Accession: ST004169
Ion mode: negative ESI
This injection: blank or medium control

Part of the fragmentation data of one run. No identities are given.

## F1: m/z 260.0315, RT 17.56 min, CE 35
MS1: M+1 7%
m/z|rel_int
190.015|100
206.009|2
217.026|40
260.033|3

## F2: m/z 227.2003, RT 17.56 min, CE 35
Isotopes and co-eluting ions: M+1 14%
m/z|rel_int
73.028|1
102.008|2
128.939|2
137.939|1
140.009|2
156.030|2
157.998|3
172.013|2
183.030|3
184.026|2
198.018|1
199.024|1
201.004|4
227.201|100

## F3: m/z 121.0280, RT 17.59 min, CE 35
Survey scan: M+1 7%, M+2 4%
m/z|rel_int
65.997|16
79.956|2
93.033|4
94.028|7
94.992|43
121.028|100

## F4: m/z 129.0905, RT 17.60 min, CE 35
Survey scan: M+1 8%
m/z|rel_int
57.033|3
58.028|2
59.012|10
73.028|2
83.049|4
85.028|3
85.064|6
86.059|2
87.055|2
88.039|7
111.044|5
111.938|1
112.039|2
129.091|100

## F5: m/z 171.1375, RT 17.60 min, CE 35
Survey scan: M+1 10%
m/z|rel_int
59.012|2
83.049|1
89.013|2
96.959|5
111.080|2
116.024|1
127.075|7
127.111|5
142.964|2
144.019|10
145.003|2
145.013|2
153.090|1
171.138|100

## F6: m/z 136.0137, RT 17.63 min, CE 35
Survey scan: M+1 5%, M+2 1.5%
m/z|rel_int
65.013|29
65.997|77
93.008|12
109.003|5
109.940|20
136.014|100

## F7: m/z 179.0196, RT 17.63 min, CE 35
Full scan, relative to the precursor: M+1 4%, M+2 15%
m/z|rel_int
65.013|100
65.997|54
93.008|4
108.019|18
109.003|80
136.014|48
152.009|5
161.993|4
179.022|7

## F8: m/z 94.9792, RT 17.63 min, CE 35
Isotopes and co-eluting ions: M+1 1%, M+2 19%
m/z|rel_int
76.969|100
94.979|77

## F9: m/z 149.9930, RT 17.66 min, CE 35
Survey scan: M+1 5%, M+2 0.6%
m/z|rel_int
97.987|4
106.003|70
107.006|1
121.998|15
133.998|2
149.993|100

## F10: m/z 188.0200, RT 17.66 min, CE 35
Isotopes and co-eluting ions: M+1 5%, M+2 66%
m/z|rel_int
65.013|15
65.997|16
90.008|10
117.008|14
118.003|100
126.099|5
139.936|6
144.018|5
145.014|8
148.960|9
160.014|22
160.026|5
160.997|6
161.009|48

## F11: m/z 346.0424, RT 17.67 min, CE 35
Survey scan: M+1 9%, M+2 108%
m/z|rel_int
102.009|2
166.053|7
179.023|3
180.030|6
190.014|20
205.026|7
206.009|47
232.038|3
260.031|6
276.026|100
276.057|3
286.010|7
303.039|2
319.031|10

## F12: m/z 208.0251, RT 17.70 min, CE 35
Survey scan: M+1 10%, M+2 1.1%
m/z|rel_int
126.008|5
153.019|19
154.022|1
165.019|6
179.022|26
180.030|17
181.014|2
190.014|1
206.009|3
208.025|100

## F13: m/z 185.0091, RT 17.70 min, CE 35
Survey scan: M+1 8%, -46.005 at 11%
m/z|rel_int
60.992|5
65.013|44
65.997|12
102.008|14
114.008|30
122.966|3
130.003|5
135.944|31
140.976|3
141.019|10
141.091|6
142.003|6
157.998|20
185.009|100

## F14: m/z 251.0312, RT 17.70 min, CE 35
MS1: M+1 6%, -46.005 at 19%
m/z|rel_int
153.019|11
165.020|6
179.022|2
180.004|3
180.030|100
181.007|4
206.009|43
208.026|7
214.925|32
232.936|9
251.031|13

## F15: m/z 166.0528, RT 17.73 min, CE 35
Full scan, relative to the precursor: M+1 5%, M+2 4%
m/z|rel_int
68.994|1
79.956|32
80.964|3
90.008|1
97.003|1
150.008|1
166.053|100

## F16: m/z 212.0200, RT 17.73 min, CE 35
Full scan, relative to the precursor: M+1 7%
m/z|rel_int
65.013|2
65.997|4
88.005|6
114.008|6
115.016|3
118.003|4
139.016|10
142.003|4
145.014|3
155.011|2
169.014|6
185.009|100
212.020|44

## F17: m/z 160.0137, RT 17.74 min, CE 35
m/z|rel_int
60.992|8
65.013|73
65.997|28
75.993|9
85.028|6
89.013|16
90.008|60
105.008|22
116.049|11
117.019|62
130.050|7
133.003|36
133.065|10
160.014|100

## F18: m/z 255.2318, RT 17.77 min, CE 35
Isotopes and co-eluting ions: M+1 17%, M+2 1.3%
m/z|rel_int
236.908|1
255.232|100

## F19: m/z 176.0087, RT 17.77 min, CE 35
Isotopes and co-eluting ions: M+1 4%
m/z|rel_int
65.997|11
77.013|42
78.958|18
90.008|12
105.008|9
121.003|71
121.987|5
133.003|7
148.998|34
149.982|6
157.908|5
158.907|7
167.992|5
176.009|100

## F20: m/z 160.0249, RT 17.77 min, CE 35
m/z|rel_int
60.992|10
65.013|75
65.997|37
73.028|16
85.028|15
89.013|12
90.008|63
105.008|17
116.049|10
117.019|49
133.003|39
133.014|9
133.064|12
160.025|100

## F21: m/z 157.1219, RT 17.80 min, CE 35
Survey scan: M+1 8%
m/z|rel_int
65.013|1
90.970|4
102.008|9
113.059|2
113.096|1
130.003|2
157.122|100

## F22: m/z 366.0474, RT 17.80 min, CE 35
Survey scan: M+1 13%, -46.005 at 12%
m/z|rel_int
165.019|5
180.030|100
190.014|8
205.025|20
206.010|8
246.053|6
278.022|4
295.047|74
321.028|5
322.059|26
323.042|26
339.036|5
349.022|25
366.048|82

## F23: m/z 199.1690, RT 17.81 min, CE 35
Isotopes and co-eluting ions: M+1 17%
m/z|rel_int
78.957|2
102.008|2
126.008|6
145.014|2
154.003|3
154.958|4
155.035|1
155.106|1
156.030|1
157.014|2
172.014|3
173.009|3
181.998|19
199.169|100

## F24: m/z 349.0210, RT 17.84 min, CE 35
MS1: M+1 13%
m/z|rel_int
157.014|6
165.019|100
190.014|9
206.010|6
266.021|12
279.028|2
293.032|16
294.016|26
321.026|11
349.020|31

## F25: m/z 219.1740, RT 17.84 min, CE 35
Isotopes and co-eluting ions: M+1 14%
m/z|rel_int
65.997|3
106.003|2
124.997|2
136.013|3
136.997|1
148.014|1
148.998|6
149.981|2
157.998|1
176.009|4
176.993|1
193.026|2
201.988|6
219.174|100

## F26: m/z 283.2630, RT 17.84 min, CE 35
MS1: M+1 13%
m/z|rel_int
53.042|1
126.008|1
135.943|1
166.053|1
178.217|1
190.014|1
230.937|1
256.037|3
266.134|1
275.759|1
283.263|100

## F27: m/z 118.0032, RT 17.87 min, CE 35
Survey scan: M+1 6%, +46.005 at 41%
m/z|rel_int
59.012|1
65.997|9
73.028|1
74.031|2
94.992|6
118.003|100

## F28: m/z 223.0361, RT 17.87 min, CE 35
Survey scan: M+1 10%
m/z|rel_int
126.008|7
153.019|36
156.942|3
168.030|6
179.022|3
180.030|100
196.025|4
206.010|27
223.037|25

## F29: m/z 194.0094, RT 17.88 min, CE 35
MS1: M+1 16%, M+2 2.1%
m/z|rel_int
65.997|50
96.007|2
102.008|21
123.018|2
124.003|4
140.011|2
142.003|2
149.993|4
154.958|3
164.011|3
166.015|5
176.893|1
176.928|2
194.009|100

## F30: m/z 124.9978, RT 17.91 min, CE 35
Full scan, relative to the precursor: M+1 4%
m/z|rel_int
82.871|1
99.880|1
124.998|100

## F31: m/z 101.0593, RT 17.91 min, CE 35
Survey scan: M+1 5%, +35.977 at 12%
m/z|rel_int
56.994|16
57.033|1
58.028|2
60.008|1
60.992|28
73.028|1
73.039|1
73.995|1
99.041|2
101.059|100

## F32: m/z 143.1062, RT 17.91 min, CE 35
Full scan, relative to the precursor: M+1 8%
m/z|rel_int
71.012|1
71.048|1
73.028|2
83.049|1
89.013|1
97.065|1
99.044|5
99.080|3
99.925|3
100.003|4
100.076|1
116.024|1
125.059|2
143.106|100

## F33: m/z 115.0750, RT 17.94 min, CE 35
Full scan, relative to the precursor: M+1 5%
m/z|rel_int
55.934|1
59.013|4
71.012|3
71.049|21
72.044|2
72.052|1
73.039|1
74.023|2
74.992|4
89.013|2
90.989|1
97.028|2
98.023|2
115.075|100

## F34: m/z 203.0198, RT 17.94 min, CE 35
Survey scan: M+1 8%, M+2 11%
m/z|rel_int
65.997|3
77.013|24
89.013|11
105.008|12
116.024|3
121.003|31
132.019|7
133.003|35
148.013|4
148.998|21
160.014|10
176.009|100
185.993|3
203.019|3

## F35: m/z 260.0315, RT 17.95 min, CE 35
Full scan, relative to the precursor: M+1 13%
m/z|rel_int
190.014|100
206.009|2
217.026|40
233.022|2

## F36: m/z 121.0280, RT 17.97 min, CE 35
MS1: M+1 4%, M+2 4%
m/z|rel_int
65.997|12
79.956|1
93.033|5
93.044|1
94.028|8
94.992|45
121.028|100

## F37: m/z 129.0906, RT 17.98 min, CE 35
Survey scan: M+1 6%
m/z|rel_int
57.033|3
58.028|2
59.012|7
65.997|2
69.033|1
83.049|4
85.028|2
85.064|7
86.060|2
88.039|7
110.939|1
111.043|5
112.039|2
129.091|100

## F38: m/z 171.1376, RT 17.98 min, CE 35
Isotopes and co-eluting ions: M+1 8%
m/z|rel_int
59.012|2
89.013|2
96.959|5
99.080|1
100.986|2
125.096|1
127.075|7
127.111|6
142.964|2
144.019|11
145.003|2
145.014|2
153.090|2
171.138|100

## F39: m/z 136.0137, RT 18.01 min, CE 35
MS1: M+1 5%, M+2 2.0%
m/z|rel_int
65.013|27
65.997|70
67.000|2
93.008|11
109.003|4
109.941|19
136.014|100

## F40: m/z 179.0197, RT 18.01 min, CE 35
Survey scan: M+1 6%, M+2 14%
m/z|rel_int
65.013|100
65.997|54
93.008|5
108.019|18
109.003|82
110.006|2
136.014|51
152.009|6
161.993|4
179.022|7

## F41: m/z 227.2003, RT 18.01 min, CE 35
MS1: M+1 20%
m/z|rel_int
102.008|1
128.023|1
128.939|2
137.939|2
140.009|1
156.030|2
157.998|2
172.014|3
183.030|2
185.009|1
198.017|3
199.025|2
201.004|4
227.201|100

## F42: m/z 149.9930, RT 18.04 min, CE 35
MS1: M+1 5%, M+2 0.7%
m/z|rel_int
65.997|2
97.987|3
106.003|69
107.006|2
121.998|15
136.015|2
149.993|100

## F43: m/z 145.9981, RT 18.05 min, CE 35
m/z|rel_int
61.903|3
61.987|25
65.997|100
74.023|4
87.007|4
102.008|10
102.033|5
118.028|8
145.998|53

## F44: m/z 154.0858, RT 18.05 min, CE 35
m/z|rel_int
65.997|26
69.008|8
83.024|28
84.007|7
110.034|8
110.059|7
111.018|52
112.014|11
112.039|10
127.013|8
127.997|16
135.944|14
136.998|100
154.086|90

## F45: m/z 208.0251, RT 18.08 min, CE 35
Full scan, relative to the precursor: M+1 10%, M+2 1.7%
m/z|rel_int
114.008|1
126.008|5
153.019|17
165.019|5
179.022|28
180.030|18
181.014|2
190.014|1
206.010|3
208.025|100

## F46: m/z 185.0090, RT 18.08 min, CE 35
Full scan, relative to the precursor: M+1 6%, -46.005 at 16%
m/z|rel_int
60.992|4
65.013|40
65.997|12
102.008|16
114.008|26
122.966|3
130.003|5
135.944|38
140.976|3
141.019|8
141.091|6
142.003|5
157.998|17
185.009|100

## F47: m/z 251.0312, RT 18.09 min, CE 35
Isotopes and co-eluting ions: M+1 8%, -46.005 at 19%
m/z|rel_int
153.019|10
165.019|7
180.004|3
180.030|100
181.007|5
206.010|42
208.025|7
214.925|38
232.936|10
251.031|12

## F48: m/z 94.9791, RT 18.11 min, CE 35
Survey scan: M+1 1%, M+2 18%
m/z|rel_int
76.969|100
94.979|75

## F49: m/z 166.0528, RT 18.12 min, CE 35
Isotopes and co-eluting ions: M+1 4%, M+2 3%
m/z|rel_int
68.994|1
79.956|31
80.964|3
90.008|1
97.003|1
166.053|100

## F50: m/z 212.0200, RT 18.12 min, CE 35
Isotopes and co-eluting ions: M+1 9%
m/z|rel_int
65.013|2
65.997|4
88.005|6
114.008|6
115.016|3
118.003|4
139.016|9
142.003|4
145.014|3
155.011|2
169.014|6
185.009|100
212.020|44

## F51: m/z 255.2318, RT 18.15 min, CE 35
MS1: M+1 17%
m/z|rel_int
236.908|1
255.232|100

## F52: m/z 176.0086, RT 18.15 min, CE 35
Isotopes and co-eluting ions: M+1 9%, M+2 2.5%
m/z|rel_int
65.997|11
77.013|47
78.958|22
90.008|12
105.008|8
121.003|77
121.987|4
133.003|7
148.998|38
149.982|7
158.907|4
158.924|5
167.992|6
176.009|100

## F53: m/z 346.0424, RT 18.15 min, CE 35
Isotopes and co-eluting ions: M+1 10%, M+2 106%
m/z|rel_int
135.944|3
166.053|6
179.023|3
180.030|7
190.014|18
205.025|8
206.009|43
232.036|2
260.032|7
276.026|100
276.057|4
286.011|9
303.037|3
319.032|13

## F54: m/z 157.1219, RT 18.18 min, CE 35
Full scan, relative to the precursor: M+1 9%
m/z|rel_int
87.044|1
90.970|5
102.008|8
113.019|1
113.059|1
113.096|1
130.004|2
157.122|100

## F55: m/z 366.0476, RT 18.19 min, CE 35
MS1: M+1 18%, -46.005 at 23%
m/z|rel_int
153.019|5
165.020|5
180.030|100
190.014|10
205.025|19
206.010|8
246.053|8
268.038|6
295.047|83
322.059|30
323.042|35
339.038|5
349.022|26
366.048|95

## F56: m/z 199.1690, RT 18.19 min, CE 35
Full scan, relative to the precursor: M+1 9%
m/z|rel_int
78.957|2
102.008|2
117.008|2
126.008|5
137.095|1
154.003|4
154.958|5
155.106|2
172.013|2
172.026|2
173.009|2
181.998|18
183.001|2
199.169|100

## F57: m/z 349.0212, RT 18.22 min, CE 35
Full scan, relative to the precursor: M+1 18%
m/z|rel_int
157.014|6
165.019|100
190.014|8
206.010|4
217.026|2
266.021|12
293.033|14
294.016|23
321.027|10
349.020|27

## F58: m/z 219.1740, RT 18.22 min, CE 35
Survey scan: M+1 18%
m/z|rel_int
65.997|3
94.992|1
106.003|2
121.003|1
124.998|1
136.013|3
148.998|7
149.982|2
157.998|1
176.009|2
176.992|1
193.026|1
201.988|5
219.174|100

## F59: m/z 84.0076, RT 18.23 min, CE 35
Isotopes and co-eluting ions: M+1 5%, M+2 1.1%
m/z|rel_int
58.543|38
63.759|35
69.487|37
70.335|40
84.008|100

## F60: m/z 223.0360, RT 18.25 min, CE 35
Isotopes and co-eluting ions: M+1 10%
m/z|rel_int
126.008|8
153.019|33
156.942|3
168.030|6
179.022|3
180.030|100
196.025|4
206.009|29
223.036|23

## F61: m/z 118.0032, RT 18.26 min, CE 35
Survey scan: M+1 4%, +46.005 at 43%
m/z|rel_int
59.012|1
60.016|1
65.997|8
73.028|1
74.023|1
74.031|2
94.991|6
118.003|100

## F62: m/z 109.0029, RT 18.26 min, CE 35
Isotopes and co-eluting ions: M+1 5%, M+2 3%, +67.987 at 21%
m/z|rel_int
64.005|4
65.013|61
65.997|100
66.034|6
67.029|11
68.013|3
79.029|3
81.044|12
81.992|17
82.028|4
91.020|4
93.000|4
109.003|25

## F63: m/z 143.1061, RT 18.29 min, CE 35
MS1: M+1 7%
m/z|rel_int
57.033|1
71.012|1
71.049|1
73.028|2
83.048|1
89.013|1
99.044|5
99.080|3
99.924|3
100.003|5
100.075|1
116.024|1
125.059|1
143.106|100

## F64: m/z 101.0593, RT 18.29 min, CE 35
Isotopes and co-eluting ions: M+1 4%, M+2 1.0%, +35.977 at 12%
m/z|rel_int
56.994|14
57.033|1
58.028|3
60.008|1
60.992|27
72.991|1
73.028|1
73.039|1
73.995|1
99.041|2
101.059|100

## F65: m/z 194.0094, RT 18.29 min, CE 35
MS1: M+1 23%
m/z|rel_int
65.997|38
90.008|2
96.007|1
102.008|19
124.003|5
124.013|3
142.003|2
149.993|5
151.013|2
154.958|2
164.011|2
166.015|5
176.928|3
194.009|100

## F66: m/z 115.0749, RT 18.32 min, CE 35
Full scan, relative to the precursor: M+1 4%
m/z|rel_int
59.013|4
71.012|3
71.049|22
72.044|2
73.039|1
74.023|2
74.992|3
87.055|1
89.013|2
96.976|1
97.028|4
97.039|1
98.023|2
115.075|100

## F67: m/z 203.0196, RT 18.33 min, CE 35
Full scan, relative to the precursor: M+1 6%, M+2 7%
m/z|rel_int
65.997|4
77.013|24
89.013|11
105.008|12
116.024|3
121.003|30
132.019|7
133.003|33
148.014|5
148.998|22
160.014|12
176.009|100
185.993|3
203.019|5

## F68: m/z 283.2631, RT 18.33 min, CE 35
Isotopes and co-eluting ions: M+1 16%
m/z|rel_int
91.104|1
109.941|1
139.112|1
166.053|1
227.021|1
256.037|2
283.263|100

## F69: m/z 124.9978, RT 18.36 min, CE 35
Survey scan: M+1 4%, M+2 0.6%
m/z|rel_int
81.008|1
83.904|1
124.998|100

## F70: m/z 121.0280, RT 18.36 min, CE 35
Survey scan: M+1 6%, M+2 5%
m/z|rel_int
65.997|12
66.033|2
93.033|6
94.028|9
94.992|51
121.028|100

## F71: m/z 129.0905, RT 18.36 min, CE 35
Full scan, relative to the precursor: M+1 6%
m/z|rel_int
57.033|3
58.028|1
59.012|7
73.028|1
83.049|4
85.028|3
85.064|6
86.059|2
88.039|7
100.986|2
110.939|1
111.044|6
112.039|2
129.091|100

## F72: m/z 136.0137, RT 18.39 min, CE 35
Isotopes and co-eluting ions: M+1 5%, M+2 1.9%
m/z|rel_int
65.013|25
65.997|66
93.008|11
109.003|3
109.940|19
136.014|100

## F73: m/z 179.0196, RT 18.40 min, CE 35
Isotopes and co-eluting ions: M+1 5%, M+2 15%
m/z|rel_int
65.013|100
65.997|51
93.008|5
108.019|18
109.003|82
136.014|51
152.008|6
161.993|4
179.022|7

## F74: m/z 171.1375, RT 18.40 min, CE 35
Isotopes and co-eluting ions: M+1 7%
m/z|rel_int
59.012|2
65.997|2
89.013|2
96.959|6
100.986|1
111.080|1
127.075|7
127.111|6
142.964|2
144.019|9
145.013|2
152.926|1
153.091|1
171.138|100

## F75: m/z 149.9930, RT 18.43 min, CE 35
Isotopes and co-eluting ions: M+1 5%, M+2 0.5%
m/z|rel_int
65.997|2
97.987|3
106.003|70
121.998|15
124.014|2
133.998|3
136.014|2
149.993|100

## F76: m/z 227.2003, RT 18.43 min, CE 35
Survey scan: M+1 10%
m/z|rel_int
102.008|2
128.939|3
137.939|2
140.008|1
156.030|3
157.998|2
165.126|1
172.014|2
183.030|3
184.027|1
198.018|1
199.024|1
201.004|3
227.201|100

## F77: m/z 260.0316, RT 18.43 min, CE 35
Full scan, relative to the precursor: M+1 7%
m/z|rel_int
190.014|100
217.026|40
260.031|3

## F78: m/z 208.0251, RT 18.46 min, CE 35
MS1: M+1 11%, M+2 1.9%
m/z|rel_int
126.008|5
153.019|19
165.019|5
179.022|29
180.030|19
181.014|1
190.015|1
206.009|3
208.025|100

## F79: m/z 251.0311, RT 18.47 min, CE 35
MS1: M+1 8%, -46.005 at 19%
m/z|rel_int
153.019|11
165.019|6
179.023|2
180.004|3
180.030|100
181.008|3
206.009|41
208.026|6
214.925|48
232.936|12
251.031|11

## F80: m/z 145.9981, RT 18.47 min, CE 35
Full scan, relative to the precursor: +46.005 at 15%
m/z|rel_int
52.940|3
61.987|13
65.997|100
74.023|6
85.028|8
87.007|8
102.008|11
102.034|9
118.028|11
119.874|4
120.019|5
145.998|52

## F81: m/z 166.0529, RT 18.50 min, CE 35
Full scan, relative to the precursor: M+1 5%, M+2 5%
m/z|rel_int
68.994|1
79.956|29
80.964|2
90.008|1
97.003|1
150.008|1
166.053|100

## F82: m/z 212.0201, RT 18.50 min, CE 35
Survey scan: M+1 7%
m/z|rel_int
65.997|4
88.005|6
114.008|6
115.016|3
118.003|5
139.016|9
142.003|4
145.014|3
155.011|2
169.014|7
185.009|100
186.012|2
212.020|47

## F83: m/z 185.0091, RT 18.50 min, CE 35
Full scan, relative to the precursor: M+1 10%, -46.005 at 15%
m/z|rel_int
60.992|5
65.013|39
65.997|12
102.008|13
114.008|29
122.966|3
130.003|5
135.944|45
141.019|9
141.091|6
142.003|6
157.014|3
157.998|15
185.009|100

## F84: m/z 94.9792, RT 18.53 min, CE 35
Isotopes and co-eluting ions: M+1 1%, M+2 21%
m/z|rel_int
76.969|100
94.979|68

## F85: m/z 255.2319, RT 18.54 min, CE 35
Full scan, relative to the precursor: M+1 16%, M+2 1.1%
m/z|rel_int
236.908|1
255.232|100

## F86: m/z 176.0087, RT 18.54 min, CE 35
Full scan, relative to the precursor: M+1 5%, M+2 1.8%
m/z|rel_int
65.997|10
77.013|43
78.958|20
90.008|11
105.008|8
121.003|69
133.003|6
148.014|3
148.998|42
149.982|5
158.907|5
158.924|6
167.992|9
176.009|100

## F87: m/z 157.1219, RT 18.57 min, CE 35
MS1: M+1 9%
m/z|rel_int
90.970|5
102.008|6
113.059|2
113.096|1
130.003|1
157.122|100

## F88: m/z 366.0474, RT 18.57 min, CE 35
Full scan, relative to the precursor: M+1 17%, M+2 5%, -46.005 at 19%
m/z|rel_int
165.019|5
180.030|96
190.013|9
205.025|20
206.009|7
246.052|8
278.021|5
295.047|87
321.027|6
322.059|26
323.042|28
339.037|5
349.021|26
366.048|100

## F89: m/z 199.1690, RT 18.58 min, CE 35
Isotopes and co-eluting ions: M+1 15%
m/z|rel_int
78.957|1
102.008|2
117.008|2
126.008|5
137.095|2
154.003|4
154.959|5
155.106|2
172.013|2
172.026|1
173.009|2
181.998|15
183.002|2
199.169|100

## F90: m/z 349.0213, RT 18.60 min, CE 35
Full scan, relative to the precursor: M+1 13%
m/z|rel_int
157.014|5
165.019|100
190.014|8
206.010|5
217.025|2
266.021|13
293.032|13
294.016|21
305.031|2
321.027|10
349.020|29

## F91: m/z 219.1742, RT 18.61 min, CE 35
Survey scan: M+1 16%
m/z|rel_int
65.997|4
94.991|1
106.003|2
124.998|2
136.013|3
148.014|1
148.998|7
149.982|3
157.998|2
176.009|3
176.992|1
193.026|1
201.988|5
219.174|100
